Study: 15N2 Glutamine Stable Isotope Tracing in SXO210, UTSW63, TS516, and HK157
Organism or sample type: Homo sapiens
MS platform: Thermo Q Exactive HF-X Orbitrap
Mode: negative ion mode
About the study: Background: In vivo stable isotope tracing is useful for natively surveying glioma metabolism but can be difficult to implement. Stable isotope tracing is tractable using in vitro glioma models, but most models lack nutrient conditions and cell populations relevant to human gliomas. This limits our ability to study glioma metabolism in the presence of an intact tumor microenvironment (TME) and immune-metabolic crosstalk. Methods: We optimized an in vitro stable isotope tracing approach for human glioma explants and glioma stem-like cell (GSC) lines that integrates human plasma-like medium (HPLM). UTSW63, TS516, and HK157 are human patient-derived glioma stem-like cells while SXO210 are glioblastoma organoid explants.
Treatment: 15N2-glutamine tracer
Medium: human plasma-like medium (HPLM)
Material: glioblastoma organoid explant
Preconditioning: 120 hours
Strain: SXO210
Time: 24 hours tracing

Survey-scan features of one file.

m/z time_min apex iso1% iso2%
173.000 7.41 5.8e4 - -
154.998 7.41 5.4e4 - -
339.928 7.41 5.4e4 - -
80.965 7.41 4.7e4 - -
105.019 7.43 6.6e5 - -
137.987 7.43 5.6e5 - -
135.971 7.43 2.3e5 - -
183.974 7.43 1.1e5 - -
71.014 7.43 1.1e5 - -
192.052 7.43 1.0e5 - -
218.920 7.43 8.7e4 - -
140.002 7.43 8.2e4 - -
149.046 7.43 7.6e4 - -
262.910 7.43 7.0e4 - -
270.935 7.43 5.3e4 - -
259.921 7.43 5.3e4 - -
139.985 7.45 5.1e5 - -
116.929 7.45 1.6e5 - -
77.040 7.45 8.9e4 - -
456.858 7.45 7.2e4 - -
356.899 7.45 7.0e4 - -
214.833 7.45 4.9e4 - -
446.098 7.45 4.7e4 - -
174.829 7.46 4.5e5 - -
165.058 7.46 3.5e5 - -
300.883 7.46 2.0e5 - -
176.826 7.46 1.9e5 - -
216.781 7.46 1.7e5 - -
212.786 7.46 1.3e5 - -
158.970 7.46 1.2e5 - -
302.881 7.46 1.1e5 - -
149.945 7.46 8.4e4 - -
221.082 7.46 6.2e4 - -
208.992 7.46 5.8e4 - -
156.067 7.46 4.8e4 - -
174.827 7.48 2.3e5 - -
275.054 7.48 1.8e5 - -
298.886 7.48 1.6e5 - -
239.077 7.48 9.5e4 - -
158.127 7.48 6.8e4 - -
